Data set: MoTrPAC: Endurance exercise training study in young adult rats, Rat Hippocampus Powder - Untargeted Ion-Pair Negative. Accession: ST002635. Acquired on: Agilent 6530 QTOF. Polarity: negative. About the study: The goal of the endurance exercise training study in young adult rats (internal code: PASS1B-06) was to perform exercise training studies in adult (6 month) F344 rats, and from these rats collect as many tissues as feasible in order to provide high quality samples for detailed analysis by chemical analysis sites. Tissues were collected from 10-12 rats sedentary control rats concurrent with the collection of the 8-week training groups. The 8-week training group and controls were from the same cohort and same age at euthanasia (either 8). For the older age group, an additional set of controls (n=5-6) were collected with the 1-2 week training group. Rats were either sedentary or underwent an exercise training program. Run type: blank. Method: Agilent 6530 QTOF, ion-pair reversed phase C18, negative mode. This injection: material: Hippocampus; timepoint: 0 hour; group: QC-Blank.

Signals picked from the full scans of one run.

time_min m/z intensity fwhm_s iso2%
15.01 542.217 7.3e2 8 -
15.01 1048.490 6.6e2 8 -
15.01 1192.036 6.5e2 8 -
15.02 929.495 1.6e3 8 -
15.02 556.303 1.6e3 10 -
15.02 731.211 1.5e3 6 -
15.02 495.338 1.2e3 14 -
15.02 677.404 1.1e3 4 -
15.02 1019.607 1.0e3 4 -
15.02 995.612 9.0e2 5 -
15.02 1184.426 8.9e2 8 -
15.02 402.300 8.0e2 7 -
15.02 901.168 6.3e2 5 -
15.04 742.352 1.6e3 6 -
15.04 830.502 1.6e3 7 -
15.04 504.310 1.3e3 6 -
15.04 496.232 1.2e3 10 -
15.04 1097.678 1.2e3 5 -
15.04 595.996 1.1e3 19 -
15.04 618.299 9.5e2 11 -
15.04 377.191 9.3e2 25 -
15.04 1052.339 9.1e2 10 -
15.04 646.328 8.5e2 13 -
15.04 816.483 7.7e2 5 -
15.04 1005.442 7.2e2 7 -
15.04 463.327 6.2e2 21 -
15.06 1047.486 1.4e3 8 -
15.06 833.280 1.4e3 7 -
15.06 1028.486 1.3e3 7 -
15.06 421.206 1.3e3 12 -
15.06 827.331 1.2e3 7 -
15.06 349.207 1.2e3 5 -
15.06 1198.443 9.3e2 6 -
15.06 935.047 7.8e2 4 -
15.06 915.477 6.6e2 11 -
15.06 915.281 6.2e2 7 -
15.07 433.237 1.8e3 7 -
15.07 1103.999 1.7e3 14 -
15.07 835.047 1.4e3 10 -
15.07 1113.464 1.0e3 6 -
15.07 1099.449 9.9e2 8 -
15.07 520.230 9.0e2 12 -
15.07 564.333 8.0e2 8 -
15.07 882.535 7.5e2 6 -
15.09 1019.020 1.8e3 14 -
15.09 695.314 1.3e3 6 -
15.09 468.283 1.1e3 16 -
15.09 982.022 9.7e2 7 -
15.09 492.321 9.5e2 32 -
15.09 518.215 8.6e2 8 -
15.09 376.371 7.5e2 5 -
15.09 866.591 6.5e2 11 -
15.11 469.029 2.0e3 32 -
15.11 698.285 1.6e3 5 -
15.11 729.596 1.0e3 11 -
15.11 593.020 8.4e2 30 -
15.11 307.196 8.3e2 5 -
15.11 912.761 7.5e2 5 -
15.12 631.335 1.9e3 7 -
15.12 568.315 1.3e3 24 -
15.12 830.304 9.7e2 12 -
15.12 367.230 8.3e2 14 -
15.12 508.316 8.0e2 19 -
15.12 765.091 7.9e2 12 -
15.12 1132.461 6.9e2 10 -
15.14 1076.652 1.8e3 8 -
15.14 834.533 1.5e3 6 -
15.14 1161.628 1.5e3 6 -
15.14 569.319 1.1e3 12 -
15.14 399.323 1.1e3 32 -
15.14 566.501 9.4e2 15 -
15.14 910.997 8.1e2 24 -
15.14 995.972 7.8e2 13 -
15.14 516.964 7.4e2 19 -
15.14 1004.485 6.4e2 5 -
15.16 381.231 2.0e3 6 -
15.16 628.361 1.4e3 7 -
15.16 508.221 1.0e3 5 -
15.16 513.992 9.9e2 44 -
15.16 562.931 6.2e2 11 -
15.17 1188.973 1.2e3 12 -
15.17 510.158 1.1e3 14 -
15.17 63.994 8.9e2 36 -
15.17 632.338 7.8e2 9 -
15.19 677.997 6.9e2 10 -
15.19 1004.007 6.6e2 7 -
15.19 510.325 6.4e2 19 -
15.21 425.258 1.5e3 5 -
15.21 484.277 1.1e3 20 -
15.21 641.961 7.2e2 6 -
15.22 638.984 9.9e2 38 -
15.22 1039.230 9.4e2 7 -
15.22 1124.204 9.0e2 7 -
15.24 760.428 1.7e3 5 -
15.24 668.313 1.7e3 7 -
15.24 862.269 1.5e3 6 -
15.24 513.309 1.3e3 4 -
15.24 1032.228 1.2e3 4 -
15.24 947.243 9.2e2 4 -
15.24 687.381 9.0e2 7 -
15.24 561.355 8.9e2 39 -
15.24 919.018 8.2e2 14 -
15.24 954.249 7.1e2 7 -
15.24 998.749 6.4e2 17 -
15.24 352.245 6.4e2 30 -
15.26 526.458 1.2e3 12 -
15.26 923.247 1.1e3 5 -
15.26 777.296 1.0e3 5 -
15.26 482.334 9.6e2 6 -
15.26 686.362 6.5e2 9 -
15.26 1039.019 6.3e2 21 -
15.29 772.548 1.2e3 5 -
15.29 1193.439 8.5e2 20 -
15.29 1161.628 8.5e2 5 -
15.29 537.259 8.0e2 4 -
15.29 1102.666 6.4e2 8 -
15.31 803.331 2.0e3 7 -
15.31 1023.486 1.8e3 12 -
15.31 888.309 1.5e3 8 -
15.31 227.202 1.5e3 7 -
15.31 894.255 1.4e3 9 -
15.31 277.216 1.1e3 5 -
15.31 381.246 9.9e2 11 -
15.31 979.234 7.9e2 9 -
15.31 947.606 7.0e2 4 -
15.32 1131.677 1.7e3 6 -
15.32 820.516 1.5e3 12 -
15.32 394.181 1.1e3 7 -
15.32 309.204 1.1e3 9 -
15.32 1004.337 1.0e3 13 -
15.32 495.332 9.5e2 7 -
15.32 1108.462 9.4e2 17 -
15.32 891.478 9.0e2 20 -
15.32 792.484 7.8e2 8 -
15.32 800.355 7.7e2 4 -
15.32 1137.376 7.1e2 8 -
15.32 976.259 6.5e2 10 -
15.34 891.282 1.1e3 10 -
15.34 467.285 1.0e3 15 -
15.34 805.627 7.4e2 34 -
15.36 899.236 1.9e3 11 -
15.36 1154.167 1.2e3 10 -
15.37 321.210 1.1e3 7 -
15.37 1160.431 7.6e2 14 -
15.37 989.463 6.9e2 11 -
15.37 706.545 6.6e2 12 -
15.39 981.439 1.3e3 17 -
15.39 530.302 1.0e3 8 -
15.39 1075.448 9.0e2 11 -
15.39 645.311 7.1e2 8 -
15.39 599.479 6.5e2 6 -
15.39 546.277 6.1e2 12 -
15.41 1030.351 1.4e3 7 -
15.41 669.628 7.2e2 17 -
15.41 883.617 7.0e2 23 -
15.41 718.415 6.9e2 26 -
15.42 924.250 1.9e3 9 -
15.42 435.253 9.0e2 9 -
15.42 747.342 8.7e2 5 -
15.42 967.421 8.7e2 23 -
15.44 1159.427 8.8e2 16 -
15.44 633.349 6.6e2 7 -
15.46 543.449 1.9e3 7 -
15.46 417.223 1.2e3 8 -
15.46 1049.500 8.3e2 7 -
15.46 750.315 8.1e2 10 -
15.46 1189.660 6.9e2 8 -
15.46 774.567 6.5e2 9 -
15.47 537.415 1.2e3 15 -
15.47 505.342 7.7e2 8 -
15.47 1151.394 7.4e2 12 -
15.47 1174.963 6.8e2 9 -
15.49 600.410 9.9e2 10 -
15.49 748.550 9.5e2 9 -
15.49 990.983 7.4e2 9 -
15.49 1052.397 6.4e2 18 -
15.51 335.221 1.7e3 8 -
15.51 338.197 1.6e3 6 -
15.51 591.461 1.2e3 12 -
15.51 484.278 9.4e2 24 -
15.51 840.278 8.9e2 9 -
15.51 618.298 7.8e2 23 -
15.51 530.368 6.4e2 10 -
15.52 253.218 1.8e3 10 -
15.52 420.198 1.3e3 8 -
15.52 445.330 1.1e3 14 -
15.52 468.282 6.7e2 13 -
15.52 562.931 6.4e2 18 -
15.54 436.283 1.1e3 5 -
15.54 641.957 6.4e2 11 -
15.56 813.194 1.4e3 6 -
15.56 385.238 1.0e3 8 -
15.56 1173.952 8.2e2 10 -
15.57 388.211 1.9e3 6 -
15.57 728.219 1.5e3 5 -
15.57 555.295 1.1e3 9 -
15.57 132.924 1.1e3 42 -
15.57 1068.128 9.2e2 6 -
15.57 984.141 8.6e2 6 -
15.57 881.236 8.1e2 4 -
